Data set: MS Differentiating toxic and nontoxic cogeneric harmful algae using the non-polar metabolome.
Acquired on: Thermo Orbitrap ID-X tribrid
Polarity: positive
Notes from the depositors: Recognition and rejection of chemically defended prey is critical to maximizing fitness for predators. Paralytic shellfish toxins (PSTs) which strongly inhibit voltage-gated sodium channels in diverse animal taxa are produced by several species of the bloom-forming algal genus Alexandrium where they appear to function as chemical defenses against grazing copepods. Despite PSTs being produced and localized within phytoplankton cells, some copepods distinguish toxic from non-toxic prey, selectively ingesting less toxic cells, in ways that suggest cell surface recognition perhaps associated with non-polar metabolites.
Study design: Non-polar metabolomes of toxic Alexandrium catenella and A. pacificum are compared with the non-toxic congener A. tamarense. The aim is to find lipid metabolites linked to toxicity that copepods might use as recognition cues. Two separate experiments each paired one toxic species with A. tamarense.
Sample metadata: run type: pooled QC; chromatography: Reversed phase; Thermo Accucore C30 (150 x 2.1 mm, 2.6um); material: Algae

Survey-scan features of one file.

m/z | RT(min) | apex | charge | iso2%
814.583 | 3.93 | 8.6e5 | 1 | -
767.484 | 3.93 | 6.6e5 | - | -
492.405 | 3.93 | 5.7e5 | 1 | -
618.476 | 3.94 | 3.2e6 | 1 | -
816.635 | 3.94 | 6.1e5 | 1 | -
712.572 | 3.95 | 6.3e5 | 1 | -
624.499 | 3.95 | 5.8e5 | - | -
644.546 | 3.95 | 5.4e5 | - | -
982.646 | 3.96 | 4.6e6 | 1 | 19
839.528 | 3.96 | 3.0e6 | 1 | 16
806.569 | 3.96 | 1.1e6 | 1 | -
644.492 | 3.96 | 1.0e6 | 1 | -
383.331 | 3.96 | 6.2e5 | 1 | -
924.692 | 3.96 | 5.9e5 | 1 | -
471.404 | 3.97 | 2.0e6 | 1 | -
488.431 | 3.97 | 1.7e6 | 1 | -
832.585 | 3.97 | 9.7e5 | 1 | -
987.601 | 3.97 | 8.8e5 | 1 | 17
558.509 | 3.97 | 7.0e5 | 1 | -
516.462 | 3.98 | 1.5e6 | 1 | -
895.844 | 3.98 | 9.0e5 | 1 | 18
493.386 | 3.98 | 6.7e5 | 1 | -
852.247 | 3.98 | 6.6e5 | 1 | 55
774.549 | 3.98 | 5.9e5 | 1 | -
798.646 | 3.98 | 5.6e5 | 1 | -
627.460 | 3.98 | 5.3e5 | - | -
752.567 | 3.99 | 3.5e6 | 1 | 10
794.578 | 4.00 | 3.2e6 | 1 | 12
936.991 | 4.00 | 1.4e6 | 1 | 26
522.597 | 4.00 | 9.3e5 | 1 | -
871.868 | 4.00 | 8.5e5 | 1 | 23
447.428 | 4.01 | 2.7e6 | 1 | -
469.484 | 4.01 | 1.9e6 | 1 | -
799.534 | 4.01 | 8.1e5 | 1 | -
1083.904 | 4.01 | 7.8e5 | 1 | -
1365.966 | 4.01 | 6.1e5 | 1 | 58
714.507 | 4.01 | 5.8e5 | 1 | -
659.465 | 4.02 | 3.0e6 | 1 | 11
470.504 | 4.02 | 1.9e6 | 1 | -
941.527 | 4.02 | 1.8e6 | 1 | 23
498.536 | 4.02 | 1.7e6 | 1 | -
860.588 | 4.02 | 1.7e6 | 1 | -
1007.873 | 4.02 | 1.6e6 | 1 | 24
815.724 | 4.02 | 1.3e6 | 1 | 18
786.588 | 4.02 | 1.1e6 | 1 | -
985.891 | 4.02 | 1.0e6 | 1 | 22
633.506 | 4.02 | 9.6e5 | 1 | -
1061.922 | 4.02 | 9.3e5 | 1 | 35
882.615 | 4.02 | 9.2e5 | 1 | -
1035.906 | 4.02 | 6.2e5 | 1 | -
637.483 | 4.02 | 5.6e5 | 1 | -
744.562 | 4.03 | 2.9e6 | 1 | -
633.449 | 4.03 | 2.0e6 | 1 | 10
561.451 | 4.03 | 1.4e6 | 1 | -
1143.877 | 4.03 | 9.5e5 | 1 | 29
822.586 | 4.03 | 9.4e5 | - | -
682.541 | 4.03 | 7.8e5 | 1 | -
543.441 | 4.03 | 7.2e5 | 1 | -
632.493 | 4.03 | 6.1e5 | 1 | -
536.165 | 4.04 | 2.9e6 | 1 | 19
842.651 | 4.04 | 9.3e5 | 1 | 19
754.583 | 4.04 | 8.2e5 | 1 | -
575.504 | 4.04 | 6.0e5 | 1 | -
845.586 | 4.04 | 5.7e5 | 1 | -
653.475 | 4.04 | 5.4e5 | - | -
749.518 | 4.05 | 8.5e5 | 1 | -
913.586 | 4.05 | 7.6e5 | 1 | -
1003.244 | 4.05 | 5.7e5 | 1 | 66
908.631 | 4.06 | 4.3e6 | 1 | 18
1026.320 | 4.06 | 2.4e6 | 1 | 58
675.534 | 4.06 | 1.7e6 | 1 | -
658.508 | 4.06 | 1.5e6 | 1 | -
1025.300 | 4.06 | 1.2e6 | 1 | 67
808.651 | 4.06 | 8.1e5 | 1 | -
628.551 | 4.06 | 5.4e5 | - | -
852.635 | 4.07 | 1.3e6 | 1 | 17
631.491 | 4.07 | 1.2e6 | - | -
760.557 | 4.07 | 8.8e5 | 1 | 13
817.511 | 4.08 | 1.8e6 | 1 | 13
654.567 | 4.08 | 1.3e6 | 1 | -
1194.818 | 4.08 | 1.2e6 | 1 | 30
752.604 | 4.09 | 1.9e6 | 1 | 14
760.609 | 4.09 | 1.7e6 | 1 | 20
604.494 | 4.09 | 1.5e6 | 1 | -
448.451 | 4.09 | 5.4e5 | - | -
924.692 | 4.10 | 7.1e5 | 1 | -
674.536 | 4.11 | 2.0e6 | 1 | -
591.498 | 4.11 | 5.7e5 | - | -
626.535 | 4.12 | 2.3e6 | 1 | 7
451.462 | 4.12 | 1.0e6 | 1 | -
1499.046 | 4.12 | 1.0e6 | 1 | 30
648.520 | 4.12 | 7.4e5 | 1 | 37
687.498 | 4.13 | 2.7e6 | 1 | -
731.536 | 4.13 | 2.4e6 | 1 | 13
780.562 | 4.13 | 1.7e6 | 1 | 19
609.509 | 4.13 | 1.3e6 | 1 | 12
696.614 | 4.13 | 1.1e6 | 1 | -
669.488 | 4.13 | 8.0e5 | 1 | -
359.258 | 4.13 | 7.9e5 | 1 | -
701.550 | 4.13 | 7.2e5 | 1 | -
385.274 | 4.13 | 6.8e5 | 1 | -
794.578 | 4.14 | 3.0e6 | - | -
588.499 | 4.14 | 1.3e6 | 1 | 13
725.454 | 4.14 | 9.3e5 | 1 | -
752.544 | 4.14 | 9.0e5 | 1 | -
708.556 | 4.14 | 6.9e5 | - | -
799.533 | 4.14 | 6.3e5 | - | -
570.488 | 4.14 | 6.1e5 | 1 | -
788.619 | 4.14 | 5.7e5 | 1 | -
1395.971 | 4.15 | 1.4e6 | 1 | 61
949.569 | 4.15 | 7.3e5 | 1 | -
778.547 | 4.16 | 8.2e5 | 1 | -
814.619 | 4.17 | 4.3e6 | 1 | 13
658.541 | 4.17 | 9.2e5 | 1 | -
800.528 | 4.18 | 1.3e6 | 1 | 14
790.538 | 4.19 | 1.3e6 | 1 | -
689.508 | 4.19 | 1.3e6 | 1 | -
930.645 | 4.19 | 2.1e6 | 1 | 22
1000.723 | 4.19 | 1.6e6 | 1 | 31
512.551 | 4.19 | 1.5e6 | 1 | 6
958.677 | 4.19 | 1.0e6 | 1 | 22
764.625 | 4.19 | 8.2e5 | 1 | 10
820.594 | 4.19 | 5.6e5 | 1 | -
425.447 | 4.20 | 3.2e6 | 1 | -
826.619 | 4.20 | 2.8e6 | 1 | 15
526.567 | 4.20 | 1.1e6 | 1 | -
1014.739 | 4.20 | 9.9e5 | 1 | 28
633.449 | 4.20 | 6.1e5 | 1 | -
628.494 | 4.21 | 1.8e6 | 1 | -
602.478 | 4.21 | 9.9e5 | - | -
788.565 | 4.21 | 6.4e5 | 1 | -
780.596 | 4.21 | 5.3e5 | 1 | -
766.583 | 4.22 | 3.0e6 | 1 | 15
764.544 | 4.22 | 1.4e6 | 1 | 14
635.465 | 4.23 | 2.4e6 | 1 | 11
636.520 | 4.24 | 6.4e5 | 1 | -
861.231 | 4.24 | 6.3e5 | 1 | 38
576.499 | 4.25 | 1.2e6 | 1 | -
862.251 | 4.25 | 1.2e6 | 1 | 39
1297.955 | 4.25 | 6.6e5 | 1 | 36
613.483 | 4.25 | 6.5e5 | 1 | -
518.478 | 4.26 | 6.3e5 | - | -
802.619 | 4.27 | 1.6e6 | 1 | 17
714.588 | 4.27 | 1.5e6 | 1 | 15
587.467 | 4.27 | 8.0e5 | - | -
632.525 | 4.27 | 6.1e5 | 1 | -
663.499 | 4.28 | 3.5e6 | 1 | 12
1347.971 | 4.28 | 3.0e6 | 1 | 50
609.449 | 4.28 | 2.6e6 | 1 | -
707.536 | 4.28 | 2.1e6 | 1 | 14
335.258 | 4.28 | 1.7e6 | 1 | -
701.454 | 4.28 | 1.6e6 | 1 | 14
1271.940 | 4.28 | 1.4e6 | 1 | 42
784.630 | 4.28 | 1.2e6 | 1 | 45
645.488 | 4.28 | 1.2e6 | 1 | -
1094.844 | 4.28 | 7.8e5 | 1 | 39
625.551 | 4.28 | 5.9e5 | 1 | -
638.608 | 4.29 | 6.2e5 | 1 | -
591.498 | 4.29 | 5.3e5 | 1 | -
970.682 | 4.31 | 2.3e6 | 1 | 18
690.507 | 4.31 | 1.8e6 | 1 | -
810.573 | 4.31 | 1.2e6 | 1 | 13
827.599 | 4.31 | 7.7e5 | 1 | -
1350.981 | 4.31 | 5.5e5 | 1 | -
768.635 | 4.31 | 1.9e6 | 1 | -
774.253 | 4.31 | 1.3e6 | 1 | 33
651.567 | 4.31 | 9.9e5 | 1 | -
602.514 | 4.32 | 7.9e5 | 1 | -
436.342 | 4.33 | 7.1e5 | - | -
668.619 | 4.34 | 1.0e6 | 1 | 12
694.505 | 4.34 | 7.6e5 | - | -
675.571 | 4.35 | 8.2e5 | 1 | -
716.523 | 4.35 | 6.4e5 | 1 | -
1397.987 | 4.35 | 5.6e5 | 1 | -
778.619 | 4.35 | 5.5e5 | - | -
828.635 | 4.36 | 1.9e6 | 1 | 15
588.466 | 4.36 | 1.2e6 | 1 | -
492.405 | 4.36 | 6.7e5 | 1 | -
720.599 | 4.36 | 5.4e5 | - | -
534.452 | 4.37 | 5.6e5 | - | -
478.389 | 4.38 | 1.3e6 | - | -
718.541 | 4.38 | 7.1e5 | 1 | 17
757.551 | 4.39 | 4.3e6 | 1 | 10
713.514 | 4.39 | 3.8e6 | 1 | 12
1448.003 | 4.39 | 2.9e6 | 1 | 63
800.619 | 4.39 | 1.2e6 | 1 | -
935.553 | 4.39 | 8.2e5 | 1 | -
677.583 | 4.39 | 7.2e5 | 1 | -
744.556 | 4.39 | 5.7e5 | - | -
706.541 | 4.40 | 2.0e6 | 1 | 13
695.503 | 4.40 | 1.1e6 | 1 | -
814.635 | 4.40 | 8.8e5 | 1 | -
698.539 | 4.40 | 7.6e5 | 1 | -
803.483 | 4.40 | 6.2e5 | 1 | -
385.274 | 4.41 | 3.4e6 | 1 | -
894.682 | 4.41 | 2.8e6 | 1 | 11
751.470 | 4.41 | 2.0e6 | 1 | 13
715.566 | 4.41 | 1.3e6 | 1 | 12
674.535 | 4.41 | 9.6e5 | - | -
1443.048 | 4.41 | 7.5e5 | 1 | 65
